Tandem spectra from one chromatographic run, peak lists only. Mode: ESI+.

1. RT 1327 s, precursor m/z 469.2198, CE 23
m/z 108.0254 intensidad 54; m/z 261.0997 intensidad 57;
m/z 358.2397 intensidad 55; m/z 385.6921 intensidad 62;
m/z 469.2193 intensidad 1000

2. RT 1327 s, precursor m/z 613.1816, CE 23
m/z 157.0732 intensidad 382; m/z 187.9342 intensidad 310;
m/z 189.1686 intensidad 311; m/z 197.1288 intensidad 296;
m/z 273.0919 intensidad 326; m/z 301.0590 intensidad 432;
m/z 355.0712 intensidad 507; m/z 356.0702 intensidad 704;
m/z 357.0689 intensidad 1000; m/z 358.0682 intensidad 917;
m/z 490.8316 intensidad 318; m/z 502.8236 intensidad 332

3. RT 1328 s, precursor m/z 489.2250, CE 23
m/z 55.5818 intensidad 12; m/z 59.4492 intensidad 12;
m/z 65.4172 intensidad 12; m/z 70.3384 intensidad 11;
m/z 71.5195 intensidad 14; m/z 76.6452 intensidad 13;
m/z 81.1917 intensidad 13; m/z 163.9798 intensidad 14;
m/z 433.2504 intensidad 18; m/z 489.2248 intensidad 1000

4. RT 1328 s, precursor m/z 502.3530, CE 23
m/z 57.0525 intensidad 408; m/z 76.9394 intensidad 482;
m/z 119.9884 intensidad 397; m/z 281.0516 intensidad 577;
m/z 299.0621 intensidad 1000; m/z 415.0373 intensidad 898;
m/z 422.8426 intensidad 491

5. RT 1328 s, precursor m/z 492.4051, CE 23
m/z 82.9099 intensidad 687; m/z 114.0437 intensidad 632;
m/z 174.0690 intensidad 568; m/z 239.9322 intensidad 638;
m/z 286.8521 intensidad 705; m/z 288.9227 intensidad 1000;
m/z 345.9837 intensidad 705; m/z 410.2310 intensidad 677

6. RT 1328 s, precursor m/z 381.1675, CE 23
m/z 74.8814 intensidad 12; m/z 269.7210 intensidad 12;
m/z 381.1671 intensidad 1000

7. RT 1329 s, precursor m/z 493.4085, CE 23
m/z 56.9309 intensidad 917; m/z 70.9963 intensidad 895;
m/z 99.0191 intensidad 825; m/z 125.0146 intensidad 802;
m/z 307.0224 intensidad 925; m/z 372.8575 intensidad 840;
m/z 401.0626 intensidad 1000; m/z 465.8012 intensidad 904

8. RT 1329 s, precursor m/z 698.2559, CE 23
m/z 150.1650 intensidad 343; m/z 172.0625 intensidad 333;
m/z 212.1125 intensidad 334; m/z 221.0838 intensidad 516;
m/z 222.2689 intensidad 356; m/z 239.0948 intensidad 586;
m/z 295.1034 intensidad 1000; m/z 369.1214 intensidad 704;
m/z 498.8651 intensidad 348; m/z 606.2344 intensidad 338

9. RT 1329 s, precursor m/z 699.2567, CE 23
m/z 122.0846 intensidad 790; m/z 346.0127 intensidad 1000;
m/z 432.6702 intensidad 889; m/z 615.8969 intensidad 907

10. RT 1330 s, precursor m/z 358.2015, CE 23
m/z 106.9336 intensidad 1000; m/z 118.0406 intensidad 948

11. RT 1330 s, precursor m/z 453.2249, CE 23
m/z 238.8021 intensidad 49; m/z 300.9196 intensidad 62;
m/z 326.1240 intensidad 65; m/z 453.2247 intensidad 1000

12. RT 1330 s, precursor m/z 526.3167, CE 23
m/z 58.0859 intensidad 710; m/z 79.9684 intensidad 812;
m/z 85.8823 intensidad 669; m/z 87.9306 intensidad 884;
m/z 109.8679 intensidad 741; m/z 230.0243 intensidad 782;
m/z 441.2259 intensidad 1000; m/z 445.8774 intensidad 669;
m/z 470.2249 intensidad 843; m/z 496.9923 intensidad 822;
m/z 500.3399 intensidad 858

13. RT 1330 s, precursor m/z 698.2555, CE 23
m/z 81.9419 intensidad 977; m/z 88.9782 intensidad 1000;
m/z 197.8236 intensidad 920; m/z 256.7170 intensidad 958;
m/z 419.0630 intensidad 928

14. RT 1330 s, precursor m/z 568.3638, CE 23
m/z 64.8905 intensidad 819; m/z 67.8995 intensidad 832;
m/z 89.0104 intensidad 768; m/z 89.1068 intensidad 874;
m/z 324.1169 intensidad 1000; m/z 413.7315 intensidad 919;
m/z 508.1025 intensidad 883; m/z 534.4726 intensidad 856

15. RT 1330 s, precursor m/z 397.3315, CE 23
m/z 57.0700 intensidad 75; m/z 70.0662 intensidad 55;
m/z 81.0699 intensidad 133; m/z 127.1114 intensidad 144;
m/z 155.1432 intensidad 110; m/z 157.0529 intensidad 52;
m/z 261.0860 intensidad 53; m/z 397.3319 intensidad 1000

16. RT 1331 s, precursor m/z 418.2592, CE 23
m/z 53.8950 intensidad 881; m/z 59.0699 intensidad 909;
m/z 109.8601 intensidad 1000; m/z 222.9945 intensidad 920;
m/z 241.7240 intensidad 776; m/z 246.8757 intensidad 933

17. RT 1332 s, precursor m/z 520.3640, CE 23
m/z 60.9782 intensidad 914; m/z 177.0838 intensidad 812;
m/z 311.0102 intensidad 840; m/z 473.8481 intensidad 1000

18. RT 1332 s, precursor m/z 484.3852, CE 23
m/z 88.0293 intensidad 455; m/z 118.8665 intensidad 469;
m/z 128.9453 intensidad 418; m/z 213.1536 intensidad 406;
m/z 310.9151 intensidad 479; m/z 372.3741 intensidad 417;
m/z 407.9377 intensidad 462; m/z 467.3580 intensidad 1000

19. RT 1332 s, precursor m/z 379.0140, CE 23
m/z 52.4484 intensidad 898; m/z 60.3889 intensidad 914;
m/z 64.8677 intensidad 707; m/z 68.5856 intensidad 864;
m/z 69.2623 intensidad 767; m/z 83.1557 intensidad 787;
m/z 103.5942 intensidad 774; m/z 111.3509 intensidad 976;
m/z 125.7519 intensidad 1000; m/z 152.4365 intensidad 850;
m/z 299.7954 intensidad 988; m/z 357.9622 intensidad 945

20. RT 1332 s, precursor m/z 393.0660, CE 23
m/z 66.0439 intensidad 842; m/z 67.0213 intensidad 813;
m/z 68.0280 intensidad 809; m/z 220.9983 intensidad 1000;
m/z 323.8227 intensidad 835

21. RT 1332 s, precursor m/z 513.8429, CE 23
m/z 64.0486 intensidad 1000; m/z 138.8295 intensidad 781;
m/z 219.8378 intensidad 825; m/z 311.3871 intensidad 867;
m/z 389.9578 intensidad 862

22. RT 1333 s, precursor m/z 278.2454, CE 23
m/z 59.9777 intensidad 353; m/z 112.8995 intensidad 267;
m/z 278.2452 intensidad 1000

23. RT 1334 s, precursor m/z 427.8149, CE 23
m/z 136.0818 intensidad 839; m/z 287.0905 intensidad 774;
m/z 402.3871 intensidad 881; m/z 403.8504 intensidad 1000;
m/z 410.3586 intensidad 903

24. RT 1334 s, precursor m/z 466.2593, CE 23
m/z 121.9913 intensidad 826; m/z 195.9784 intensidad 1000;
m/z 246.8308 intensidad 813

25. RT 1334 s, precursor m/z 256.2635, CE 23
m/z 256.1846 intensidad 11; m/z 256.2633 intensidad 1000

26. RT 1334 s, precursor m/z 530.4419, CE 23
m/z 133.1415 intensidad 891; m/z 157.1047 intensidad 992;
m/z 179.1820 intensidad 877; m/z 182.9018 intensidad 957;
m/z 284.1976 intensidad 1000; m/z 335.8024 intensidad 977;
m/z 426.0037 intensidad 987

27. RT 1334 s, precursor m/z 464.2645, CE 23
m/z 85.0676 intensidad 554; m/z 96.9676 intensidad 562;
m/z 198.8855 intensidad 574; m/z 202.0656 intensidad 1000;
m/z 236.0720 intensidad 557; m/z 299.8097 intensidad 564;
m/z 320.2952 intensidad 588; m/z 409.6569 intensidad 539

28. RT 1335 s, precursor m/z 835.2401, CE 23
m/z 102.0778 intensidad 168; m/z 196.8947 intensidad 152;
m/z 231.8867 intensidad 151; m/z 300.0636 intensidad 242;
m/z 300.0846 intensidad 142; m/z 315.7153 intensidad 169;
m/z 356.0706 intensidad 415; m/z 357.0713 intensidad 207;
m/z 444.9522 intensidad 144; m/z 523.2321 intensidad 171;
m/z 530.2927 intensidad 148; m/z 578.8048 intensidad 187;
m/z 640.8161 intensidad 161; m/z 747.4932 intensidad 1000;
m/z 748.4947 intensidad 619; m/z 828.0901 intensidad 219

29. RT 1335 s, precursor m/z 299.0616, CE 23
m/z 63.0848 intensidad 482; m/z 79.0812 intensidad 496;
m/z 178.1113 intensidad 475; m/z 225.1274 intensidad 1000;
m/z 257.1199 intensidad 479; m/z 299.0622 intensidad 911

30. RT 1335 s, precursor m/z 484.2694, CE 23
m/z 77.9993 intensidad 118; m/z 402.0233 intensidad 141;
m/z 402.0547 intensidad 145; m/z 484.2744 intensidad 1000

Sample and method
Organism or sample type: Homo sapiens
Acquired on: Thermo Orbitrap Exploris 240
Material: cultured fibroblast cells
Time: 48 hours post infection
Treatment: HCMV infection (TB40/E-GFP)
Strain: HFF-hTERT fibroblasts
Sample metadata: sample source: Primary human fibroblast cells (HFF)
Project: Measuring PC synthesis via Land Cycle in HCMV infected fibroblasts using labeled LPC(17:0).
